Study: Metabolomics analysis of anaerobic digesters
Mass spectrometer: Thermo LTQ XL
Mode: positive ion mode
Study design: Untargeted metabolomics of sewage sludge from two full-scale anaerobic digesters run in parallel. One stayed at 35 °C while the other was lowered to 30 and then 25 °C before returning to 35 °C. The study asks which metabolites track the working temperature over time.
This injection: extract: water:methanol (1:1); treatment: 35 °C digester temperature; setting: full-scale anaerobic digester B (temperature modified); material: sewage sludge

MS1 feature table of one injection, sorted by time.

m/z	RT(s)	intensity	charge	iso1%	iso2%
286.136	714	1.2e4	-	-	-
551.351	714	1.2e4	-	-	-
79.990	714	9.6e3	-	-	-
217.105	714	8.3e3	-	-	-
81.988	714	5.0e4	-	-	-
331.081	714	2.6e4	-	-	-
297.965	714	1.0e4	-	-	-
222.005	717	3.4e4	-	-	-
311.094	717	3.2e4	-	-	-
123.092	717	2.7e4	-	-	-
82.945	717	1.4e4	-	-	-
391.102	717	1.4e4	-	-	-
308.018	717	9.7e3	-	-	-
165.109	718	7.1e4	-	-	-
268.098	718	5.4e4	-	-	-
406.073	718	5.2e4	-	-	-
428.055	718	2.8e4	-	-	-
594.703	718	1.6e4	-	-	-
320.094	718	1.3e4	-	-	-
459.136	719	2.1e4	-	-	-
419.277	719	1.7e4	-	-	-
98.918	719	1.5e4	-	-	-
194.737	719	1.0e4	-	-	-
220.941	719	9.7e3	-	-	-
286.106	720	4.7e4	-	-	-
80.948	720	4.3e4	-	-	-
308.088	720	4.3e4	-	-	-
510.057	720	1.1e4	-	-	-
74.096	721	2.5e5	-	-	-
286.100	721	2.2e4	-	-	-
99.091	721	1.7e4	-	-	-
286.136	721	1.4e4	-	-	-
743.466	721	1.1e4	-	-	-
98.919	721	1.1e4	-	-	-
136.940	721	1.8e5	-	-	-
265.111	721	3.2e4	-	-	-
105.995	721	3.2e4	-	-	-
104.995	721	1.8e4	-	-	-
207.159	721	1.5e4	-	-	-
384.082	721	1.3e4	-	-	-
360.958	722	2.2e4	-	-	-
308.114	722	1.9e4	-	-	-
307.939	722	1.4e4	-	-	-
64.001	722	1.2e4	-	-	-
268.096	723	4.5e4	-	-	-
138.938	723	2.1e4	-	-	-
146.094	723	1.3e4	-	-	-
112.895	723	9.8e3	-	-	-
96.921	724	4.3e4	-	-	-
199.180	724	1.1e4	-	-	-
451.654	725	2.0e4	-	-	-
101.071	725	1.4e4	-	-	-
81.988	726	4.7e4	-	-	-
168.123	726	8.4e3	-	-	-
165.109	727	8.2e4	-	-	-
458.636	727	6.3e4	-	-	-
386.073	727	3.4e4	-	-	-
286.137	727	1.4e4	-	-	-
120.969	727	1.3e4	-	-	-
326.067	728	8.9e4	-	-	-
286.107	728	7.0e4	-	-	-
308.090	728	4.7e4	-	-	-
288.117	728	3.8e4	-	-	-
286.098	728	2.6e4	-	-	-
80.948	728	2.6e4	-	-	-
286.128	728	2.5e4	-	-	-
610.178	728	2.4e4	-	-	-
471.353	728	2.2e4	-	-	-
308.077	728	1.9e4	-	-	-
164.103	728	1.4e4	-	-	-
146.094	728	1.3e4	-	-	-
308.105	728	4.1e4	-	-	-
114.091	728	1.3e4	-	-	-
121.969	728	1.1e4	-	-	-
158.912	728	9.9e3	-	-	-
81.988	729	3.9e4	-	-	-
164.116	729	1.4e4	-	-	-
366.054	730	3.4e4	-	-	-
82.026	731	2.9e4	-	-	-
573.114	731	2.7e4	-	-	-
459.635	731	2.4e4	-	-	-
286.044	731	1.1e4	-	-	-
450.649	732	1.5e5	2	42	-
593.702	732	4.4e4	-	-	-
601.188	732	3.4e4	-	-	-
289.113	732	2.8e4	-	-	-
308.080	732	1.7e4	-	-	-
193.144	732	1.1e4	-	-	-
345.170	733	3.2e4	-	-	-
118.086	733	2.3e4	-	-	-
286.125	733	2.2e4	-	-	-
122.964	733	2.1e4	-	-	-
452.148	733	2.0e4	-	-	-
286.093	733	1.6e4	-	-	-
327.071	733	1.5e4	-	-	-
104.107	734	3.4e4	-	-	-
346.163	734	2.5e4	-	-	-
151.096	735	2.1e4	-	-	-
553.207	735	1.7e4	-	-	-
489.638	735	1.2e4	-	-	-
246.206	735	1.1e4	-	-	-
325.073	736	1.2e5	-	-	-
278.921	736	2.1e4	-	-	-
269.101	736	1.3e4	-	-	-
166.113	736	1.1e4	-	-	-
286.122	736	6.8e4	-	-	-
164.106	736	5.0e4	-	-	-
459.137	736	2.6e4	-	-	-
59.061	736	1.6e4	-	-	-
268.083	736	1.3e4	-	-	-
286.106	737	6.8e4	-	-	-
308.089	737	5.4e4	-	-	-
451.646	737	3.6e4	-	-	-
308.105	737	3.0e4	-	-	-
324.060	737	1.8e4	-	-	-
391.284	737	1.2e4	-	-	-
165.109	738	1.0e5	-	-	-
450.219	738	1.1e4	-	-	-
697.523	739	3.0e4	1	38	-
266.157	739	1.2e4	-	-	-
344.167	740	3.7e5	-	-	-
268.103	740	5.9e4	-	-	-
308.113	740	1.7e4	-	-	-
602.189	740	1.7e4	-	-	-
308.078	741	1.5e4	-	-	-
402.047	742	2.1e4	-	-	-
463.301	742	1.7e4	-	-	-
286.125	743	1.9e4	-	-	-
326.067	743	9.6e4	-	-	-
286.120	743	6.5e4	-	-	-
164.112	743	6.1e4	-	-	-
81.988	743	3.2e4	-	-	-
270.094	743	1.8e4	-	-	-
324.078	743	1.7e4	-	-	-
286.106	744	6.7e4	-	-	-
601.690	744	2.2e4	-	-	-
368.051	744	9.0e3	-	-	-
104.107	745	2.2e4	-	-	-
164.103	745	1.8e4	-	-	-
452.147	745	1.3e4	-	-	-
428.055	745	1.1e4	-	-	-
320.094	746	8.6e3	-	-	-
74.096	747	3.0e5	-	-	-
192.141	747	1.2e5	-	-	-
308.090	747	5.2e4	-	-	-
594.701	747	1.1e4	-	-	-
96.921	748	2.3e4	-	-	-
459.634	748	1.5e4	-	-	-
64.017	748	1.3e4	-	-	-
82.945	750	8.4e3	-	-	-
170.128	751	2.6e4	-	-	-
77.071	751	1.1e4	-	-	-
165.109	751	1.4e5	-	-	-
212.086	751	4.8e4	-	-	-
463.301	751	8.2e3	-	-	-
473.339	752	1.3e4	-	-	-
605.883	752	1.2e4	-	-	-
217.104	752	8.8e3	-	-	-
286.124	753	2.7e4	-	-	-
176.139	753	1.7e4	-	-	-
324.078	753	1.5e4	-	-	-
602.191	753	8.9e3	-	-	-
553.207	754	1.7e4	-	-	-
286.095	755	1.6e4	-	-	-
595.126	755	1.5e4	-	-	-
286.044	755	1.3e4	-	-	-
594.878	755	1.0e4	-	-	-
112.895	756	1.1e4	-	-	-
288.119	757	3.0e4	-	-	-
594.200	757	2.6e4	-	-	-
96.922	757	2.5e4	-	-	-
286.102	757	2.4e4	-	-	-
595.378	757	1.3e4	-	-	-
80.993	757	1.1e4	-	-	-
80.948	758	2.1e4	-	-	-
297.965	758	1.2e4	-	-	-
269.097	759	1.4e4	-	-	-
571.219	759	1.4e4	-	-	-
605.882	759	1.1e4	-	-	-
168.122	759	9.0e3	-	-	-
260.043	760	1.1e4	-	-	-
449.216	761	7.0e4	-	-	-
308.087	761	2.3e4	-	-	-
324.060	761	1.5e4	-	-	-
193.143	761	1.4e4	-	-	-
100.112	761	1.1e4	-	-	-
75.099	761	1.1e4	-	-	-
328.064	761	8.7e3	-	-	-
286.108	763	4.9e4	-	-	-
135.101	764	8.4e3	-	-	-
258.110	764	8.3e3	-	-	-
164.079	765	1.4e4	-	-	-
286.183	765	1.3e4	-	-	-
297.965	765	1.2e4	-	-	-
326.073	766	1.3e4	-	-	-
288.202	766	1.2e4	-	-	-
338.967	766	1.2e4	-	-	-
164.106	767	5.4e4	-	-	-
268.096	767	4.2e4	-	-	-
308.100	767	3.9e4	-	-	-
288.117	767	3.9e4	-	-	-
286.129	767	2.1e4	-	-	-
193.143	767	1.5e4	-	-	-
466.622	767	1.3e4	-	-	-
164.140	767	1.2e4	-	-	-
286.102	768	2.0e4	-	-	-
124.087	768	1.6e4	-	-	-
158.153	768	1.0e4	-	-	-
268.097	769	4.0e4	-	-	-
617.140	769	1.6e4	-	-	-
594.206	770	2.2e4	-	-	-
288.121	770	1.6e4	-	-	-
88.075	771	2.1e5	-	-	-
326.067	771	7.3e4	1	11	-
81.988	772	4.1e4	-	-	-
204.141	772	3.5e4	-	-	-
104.107	772	1.8e4	-	-	-
606.385	772	1.2e4	-	-	-
627.897	772	1.1e4	-	-	-
165.109	773	2.4e5	-	-	-
364.091	773	6.2e4	-	-	-
451.150	773	2.0e4	-	-	-
80.948	773	1.5e4	-	-	-
146.093	774	2.6e4	-	-	-
320.094	774	9.3e3	-	-	-
168.122	775	9.4e3	-	-	-
164.097	776	1.4e4	-	-	-
240.015	776	8.5e3	-	-	-
268.098	777	2.9e4	-	-	-
308.089	777	1.8e4	-	-	-
79.990	777	1.4e4	-	-	-
324.061	777	1.4e4	-	-	-
269.102	777	1.2e4	-	-	-
553.208	777	1.2e4	-	-	-
196.917	777	1.0e4	-	-	-
459.635	778	1.1e4	-	-	-
158.153	778	9.6e3	-	-	-
286.126	779	1.8e4	-	-	-
59.061	779	1.1e4	-	-	-
325.073	780	8.6e4	-	-	-
77.071	780	2.4e4	-	-	-
222.152	780	2.0e4	-	-	-
286.107	781	6.1e4	-	-	-
326.067	781	5.7e4	-	-	-
308.089	781	1.9e4	-	-	-
286.100	781	1.4e4	-	-	-
286.132	781	1.3e4	-	-	-
628.147	781	1.2e4	-	-	-
616.889	781	1.0e4	2	115	-
60.045	781	8.3e3	-	-	-
192.141	782	1.6e5	-	-	-
286.129	782	2.3e4	-	-	-
112.895	782	1.5e4	-	-	-
101.071	782	1.2e4	-	-	-
463.302	782	1.2e4	-	-	-
163.133	782	1.0e4	-	-	-
135.101	782	9.0e3	-	-	-
75.099	783	1.4e4	-	-	-
268.097	784	4.5e4	-	-	-
105.042	784	4.3e4	-	-	-
622.374	784	1.1e4	-	-	-
214.084	785	1.4e4	-	-	-
80.948	785	1.3e4	-	-	-
627.898	785	1.1e4	-	-	-
83.060	785	8.8e3	-	-	-
326.068	786	5.1e4	-	-	-
639.405	786	1.2e4	-	-	-
132.904	786	9.5e3	-	-	-
170.128	787	2.7e4	-	-	-
96.922	787	1.9e4	-	-	-
267.172	787	1.1e4	-	-	-
74.096	788	3.6e5	-	-	-
120.966	788	2.8e5	-	-	-
164.100	788	1.9e4	-	-	-
164.120	788	1.8e4	-	-	-
164.107	789	1.0e5	-	-	-
324.063	789	1.4e4	-	-	-
639.154	789	1.2e4	-	-	-
616.889	790	1.1e4	-	-	-
164.141	790	1.4e4	-	-	-
146.098	790	1.4e4	-	-	-
199.180	790	1.3e4	-	-	-
346.052	790	1.2e4	-	-	-
242.087	791	4.5e4	-	-	-
286.122	792	4.5e4	-	-	-
286.126	792	1.7e4	-	-	-
391.284	792	1.6e4	-	-	-
288.120	793	2.1e4	-	-	-
320.094	793	9.2e3	-	-	-
305.157	793	8.5e3	-	-	-
167.110	794	2.0e4	-	-	-
164.125	794	9.7e3	-	-	-
164.130	794	9.0e3	-	-	-
74.096	795	3.7e5	-	-	-
294.929	796	1.3e4	-	-	-
98.975	797	1.9e4	-	-	-
324.075	797	1.1e4	-	-	-
284.084	797	8.3e3	-	-	-
240.999	798	8.6e4	-	-	-
309.098	798	6.4e4	-	-	-
278.955	798	4.6e4	-	-	-
105.042	798	4.0e4	-	-	-
101.071	798	2.3e4	-	-	-
650.160	798	1.6e4	-	-	-
254.938	798	1.4e4	-	-	-
269.100	798	1.1e4	-	-	-
166.112	798	2.1e4	-	-	-
100.112	798	1.1e4	-	-	-
255.939	798	1.0e4	-	-	-
146.094	799	3.5e4	-	-	-
200.027	799	2.9e4	-	-	-
207.159	799	2.1e4	-	-	-
650.411	799	1.5e4	-	-	-
198.950	799	1.4e4	-	-	-
194.736	799	1.1e4	-	-	-
240.015	800	1.9e4	-	-	-
286.101	800	1.9e4	-	-	-
324.061	800	1.8e4	-	-	-
192.544	800	1.6e4	-	-	-
377.007	800	1.2e4	-	-	-
219.017	801	3.0e5	-	-	-
192.141	801	1.7e5	-	-	-
222.005	801	6.4e4	-	-	-
183.047	801	4.7e4	-	-	-
237.978	801	1.5e4	-	-	-
80.993	801	1.0e4	-	-	-
158.996	802	2.1e5	-	-	-
114.091	802	2.2e4	-	-	-
122.964	802	1.4e4	-	-	-
286.130	803	1.5e4	-	-	-
81.520	803	1.1e4	-	-	-
164.107	804	1.3e5	-	-	-
164.140	804	2.7e4	-	-	-
286.132	804	1.1e4	-	-	-
638.904	804	1.0e4	-	-	-
649.909	804	9.1e3	-	-	-
267.171	804	8.4e3	-	-	-
180.978	805	2.3e5	1	5	-
98.975	805	2.6e4	-	-	-
289.113	805	1.8e4	-	-	-
324.061	805	1.5e4	-	-	-
60.045	805	9.3e3	-	-	-
309.099	806	4.9e4	-	-	-
202.019	806	1.1e4	-	-	-
164.104	806	6.0e4	-	-	-
130.161	806	1.3e4	-	-	-
200.031	806	1.1e4	-	-	-
291.964	806	9.8e3	-	-	-
661.166	807	1.8e4	-	-	-
158.986	807	1.7e4	-	-	-
463.303	807	1.6e4	-	-	-
112.895	807	1.1e4	-	-	-
90.091	807	8.3e3	-	-	-
164.100	808	3.9e4	-	-	-
164.120	808	3.2e4	-	-	-
660.916	808	1.4e4	-	-	-
474.974	808	8.6e3	-	-	-
286.254	808	8.5e3	-	-	-
166.106	809	3.1e5	-	-	-
288.117	809	2.1e4	-	-	-
74.096	810	3.6e5	-	-	-
178.125	810	7.7e4	-	-	-
326.067	810	3.4e4	-	-	-
99.091	810	1.5e4	-	-	-
193.142	810	1.3e4	-	-	-
131.117	811	6.9e4	-	-	-
325.073	811	4.7e4	-	-	-
386.073	811	1.0e4	-	-	-
143.995	811	9.3e3	-	-	-
138.938	811	9.2e3	-	-	-
220.021	812	1.6e4	-	-	-
163.132	812	1.1e4	-	-	-
164.107	813	1.6e5	-	-	-
200.018	813	3.0e4	-	-	-
149.117	813	9.6e3	-	-	-
158.996	813	2.5e5	-	-	-
178.125	813	6.0e4	-	-	-
338.967	813	5.8e4	-	-	-
193.142	813	1.3e4	-	-	-
175.001	814	3.1e4	-	-	-
255.939	814	1.3e4	-	-	-
150.094	815	1.7e4	-	-	-
81.520	815	8.9e3	-	-	-
158.012	816	1.3e5	-	-	-
164.104	816	5.6e4	-	-	-
241.528	816	2.0e4	-	-	-
98.975	816	1.7e4	-	-	-
650.161	816	1.1e4	-	-	-
326.068	817	2.8e4	-	-	-
198.950	817	1.4e4	-	-	-
325.069	818	2.7e4	-	-	-
101.071	818	2.3e4	-	-	-
219.036	818	1.5e4	-	-	-
192.544	818	1.3e4	-	-	-
112.895	818	1.0e4	-	-	-
200.042	818	1.0e4	-	-	-
661.419	818	8.4e3	-	-	-
199.001	819	1.6e5	1	8	-
157.974	819	3.2e4	-	-	-
267.172	819	9.0e3	-	-	-
